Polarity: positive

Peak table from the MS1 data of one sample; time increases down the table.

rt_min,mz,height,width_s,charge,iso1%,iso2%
14.02,100.016,1.9e1,20,-,-,-
14.03,245.872,2.1e1,4,-,-,-
14.04,531.344,1.2e1,4,-,-,-
14.05,578.534,1.4e1,5,-,-,-
14.05,526.386,1.2e1,4,-,-,-
14.05,491.138,2.6e1,6,-,-,-
14.06,117.963,1.5e1,7,-,-,-
14.07,112.520,3.6e1,31,-,-,-
14.07,241.880,1.7e1,10,-,-,-
14.08,143.960,5.4e1,7,-,-,-
14.08,355.259,4.8e1,6,-,-,-
14.09,457.209,2.5e1,6,-,-,-
14.10,143.963,5.5e1,7,-,-,-
14.10,101.075,1.6e1,7,-,-,-
14.11,245.875,2.5e1,4,-,-,-
14.11,142.989,2.0e1,8,-,-,-
14.11,564.506,1.3e1,5,-,-,-
14.11,140.996,4.2e1,9,-,-,-
14.11,110.022,1.6e1,12,-,-,-
14.12,839.434,1.7e1,4,-,-,-
14.14,374.280,4.5e1,6,-,-,-
14.14,109.106,1.7e1,4,-,-,-
14.14,311.246,1.3e1,6,-,-,-
14.15,261.209,4.1e1,3,-,-,-
14.15,243.880,3.8e1,2,-,-,-
14.16,417.216,4.6e1,7,-,-,-
14.16,101.514,1.1e1,5,-,-,-
14.16,112.520,3.9e1,7,-,-,-
14.16,113.969,1.6e1,3,-,-,-
14.16,145.952,1.5e1,3,-,-,-
14.17,156.989,1.4e1,4,-,-,-
14.18,457.201,2.5e1,5,-,-,-
14.18,817.443,1.3e1,2,-,-,-
14.19,182.959,3.5e1,10,-,-,-
14.19,564.514,1.4e1,6,-,-,-
14.21,141.985,4.5e1,9,-,-,-
14.21,335.248,2.9e1,4,-,-,-
14.21,165.988,1.9e1,10,-,-,-
14.21,114.018,1.2e1,7,-,-,-
14.22,497.278,6.1e1,5,-,-,-
14.22,384.171,5.5e1,8,2,50,-
14.22,729.444,2.5e1,3,-,-,-
14.22,100.017,1.8e1,12,-,-,-
14.22,143.959,4.7e1,3,-,-,-
14.22,540.503,1.4e1,4,-,-,-
14.23,140.995,4.5e1,6,-,-,-
14.27,271.178,1.7e1,6,-,-,-
14.27,243.877,5.2e1,30,-,-,-
14.27,337.261,4.9e1,4,-,-,-
14.27,145.957,2.5e1,6,-,-,-
14.27,735.408,1.9e1,3,-,-,-
14.27,101.013,1.6e1,3,-,-,-
14.27,478.418,1.5e1,4,-,-,-
14.27,110.026,1.3e1,3,-,-,-
14.28,184.983,7.6e1,22,-,-,-
14.28,117.963,1.5e1,7,-,-,-
14.28,815.310,1.4e1,3,-,-,-
14.29,263.226,4.4e1,6,-,-,-
14.29,385.677,1.3e1,3,-,-,-
14.29,538.497,1.3e1,5,-,-,-
14.30,600.370,7.5e1,5,-,-,-
14.30,616.362,6.1e1,5,-,-,-
14.30,615.365,5.2e1,4,-,-,-
14.30,536.477,1.5e1,5,-,-,-
14.31,617.374,6.9e1,4,-,-,-
14.31,634.374,3.8e1,3,-,-,-
14.32,284.896,2.6e1,3,-,-,-
14.33,417.209,2.6e1,5,-,-,-
14.33,618.558,1.3e1,8,-,-,-
14.33,457.214,1.3e1,4,-,-,-
14.33,592.543,1.2e1,5,-,-,-
14.34,101.073,2.0e1,3,-,-,-
14.34,113.963,1.2e1,4,-,-,-
14.35,165.992,1.6e1,10,-,-,-
14.35,144.988,1.2e1,7,-,-,-
14.37,101.515,1.2e1,4,-,-,-
14.38,110.020,1.5e1,9,-,-,-
14.38,284.893,2.1e1,5,-,-,-
14.38,538.495,1.5e1,4,-,-,-
14.38,286.897,1.4e1,7,-,-,-
14.38,331.267,1.3e1,4,-,-,-
14.39,141.985,4.8e1,15,-,-,-
14.39,145.959,2.6e1,6,-,-,-
14.39,590.513,1.2e1,4,-,-,-
14.40,606.531,1.9e1,5,-,-,-
14.41,182.962,3.9e1,9,-,-,-
14.42,417.215,3.6e1,10,-,-,-
14.42,552.510,1.5e1,6,-,-,-
14.43,143.959,6.1e1,11,-,-,-
14.44,492.414,1.2e1,5,-,-,-
14.44,613.171,2.6e1,11,-,-,-
14.44,290.600,2.3e1,2,-,-,-
14.44,101.074,2.0e1,4,-,-,-
14.44,534.451,1.3e1,4,-,-,-
14.44,634.581,1.2e1,6,-,-,-
14.46,579.246,1.5e1,5,-,-,-
14.47,466.234,4.3e1,4,-,-,-
14.47,145.954,2.3e1,7,-,-,-
14.48,367.172,5.2e1,5,-,-,-
14.48,117.970,1.5e1,3,-,-,-
14.49,270.580,1.4e1,5,-,-,-
14.50,184.985,7.0e1,13,-,-,-
14.50,143.963,6.8e1,12,-,-,-
14.51,537.157,1.6e1,2,-,-,-
14.51,616.517,1.5e1,5,-,-,-
14.52,337.255,2.1e1,4,-,-,-
14.52,580.531,2.1e1,16,-,-,-
14.52,494.436,2.1e1,7,-,-,-
14.52,564.510,1.5e1,6,-,-,-
14.52,576.513,1.4e1,6,-,-,-
14.52,468.437,1.4e1,7,-,-,-
14.52,291.594,1.1e1,4,-,-,-
14.54,541.148,5.5e1,4,-,-,-
14.54,101.012,1.6e1,6,-,-,-
14.55,186.975,3.1e1,4,-,-,-
14.55,634.582,1.2e1,5,-,-,-
14.55,502.195,1.5e1,7,-,-,-
14.55,452.373,1.4e1,3,-,-,-
14.55,616.529,1.3e1,9,-,-,-
14.56,290.596,3.6e1,8,-,-,-
14.56,640.095,1.2e1,3,-,-,-
14.57,143.960,6.0e1,7,-,-,-
14.57,144.984,1.4e1,4,-,-,-
14.58,483.245,5.1e1,7,-,-,-
14.58,534.454,1.5e1,3,-,-,-
14.58,158.970,1.1e1,5,-,-,-
14.59,140.997,5.0e1,20,-,-,-
14.59,608.573,1.8e1,5,-,-,-
14.59,142.993,1.8e1,3,-,-,-
14.60,590.520,2.4e1,6,-,-,-
14.60,511.182,1.6e1,6,-,-,-
14.60,639.069,3.6e1,5,-,-,-
14.60,504.423,1.3e1,6,-,-,-
14.61,115.967,2.4e1,5,-,-,-
14.61,482.452,2.1e1,6,-,-,-
14.61,566.520,1.9e1,5,-,-,-
14.61,520.445,1.6e1,4,-,-,-
14.62,540.146,4.7e1,7,-,-,-
14.62,578.145,1.9e1,4,-,-,-
14.62,592.542,1.7e1,6,-,-,-
14.62,687.050,1.3e1,5,-,-,-
14.62,574.508,1.2e1,7,-,-,-
14.63,552.510,2.0e1,6,-,-,-
14.63,641.071,2.0e1,4,-,-,-
14.64,987.441,2.6e1,5,-,-,-
14.64,590.509,1.8e1,5,-,-,-
14.64,620.581,1.8e1,4,-,-,-
14.64,413.269,1.6e1,5,-,-,-
14.65,622.598,2.3e1,7,-,-,-
14.65,536.475,1.7e1,4,-,-,-
14.65,165.988,1.5e1,12,-,-,-
14.65,607.131,1.4e1,4,-,-,-
14.66,271.086,4.1e1,5,-,-,-
14.66,721.304,3.0e1,5,-,-,-
14.66,588.185,2.7e1,5,-,-,-
14.66,508.457,2.2e1,6,-,-,-
14.66,782.170,1.6e1,3,-,-,-
14.66,498.459,1.3e1,4,-,-,-
14.66,737.309,5.2e1,3,-,-,-
14.66,636.240,4.2e1,4,-,-,-
14.66,542.156,2.6e1,3,-,-,-
14.66,947.432,1.2e1,7,-,-,-
14.67,731.372,4.4e1,10,1,58,-
14.67,483.237,3.4e1,4,-,-,-
14.67,449.227,3.2e1,4,-,-,-
14.67,780.202,3.1e1,3,-,-,-
14.67,618.542,1.8e1,4,-,-,-
14.67,617.397,1.3e1,4,-,-,-
14.68,506.220,5.7e1,4,-,-,-
14.68,506.437,2.4e1,4,-,-,-
14.68,520.449,2.2e1,10,-,-,-
14.68,661.228,2.2e1,4,-,-,-
14.68,568.536,2.0e1,8,-,-,-
14.69,101.078,2.6e1,9,-,-,-
14.69,526.503,1.2e1,3,-,-,-
14.70,467.241,3.6e1,6,-,-,-
14.70,312.248,2.9e1,7,-,-,-
14.70,165.992,2.0e1,9,-,-,-
14.70,604.539,1.9e1,4,-,-,-
14.70,554.527,1.7e1,7,-,-,-
14.70,662.599,1.4e1,7,-,-,-
14.71,145.956,3.4e1,8,-,-,-
14.71,186.978,3.1e1,3,-,-,-
14.71,115.970,2.0e1,7,-,-,-
14.71,602.519,1.8e1,5,-,-,-
14.71,648.590,1.8e1,7,-,-,-
14.71,241.880,1.5e1,10,-,-,-
14.71,611.594,1.2e1,4,-,-,-
14.71,286.902,1.1e1,3,-,-,-
14.72,536.483,2.1e1,5,-,-,-
14.72,480.424,1.9e1,5,-,-,-
14.73,182.964,3.2e1,6,-,-,-
14.73,485.253,2.4e1,5,-,-,-
14.74,113.015,3.0e1,5,-,-,-
14.74,967.450,1.2e1,3,-,-,-
14.75,592.532,2.6e1,5,-,-,-
14.75,542.162,2.6e1,4,-,-,-
14.75,534.461,2.4e1,5,-,-,-
14.75,433.213,1.2e1,2,-,-,-
14.76,143.961,7.3e1,4,-,-,-
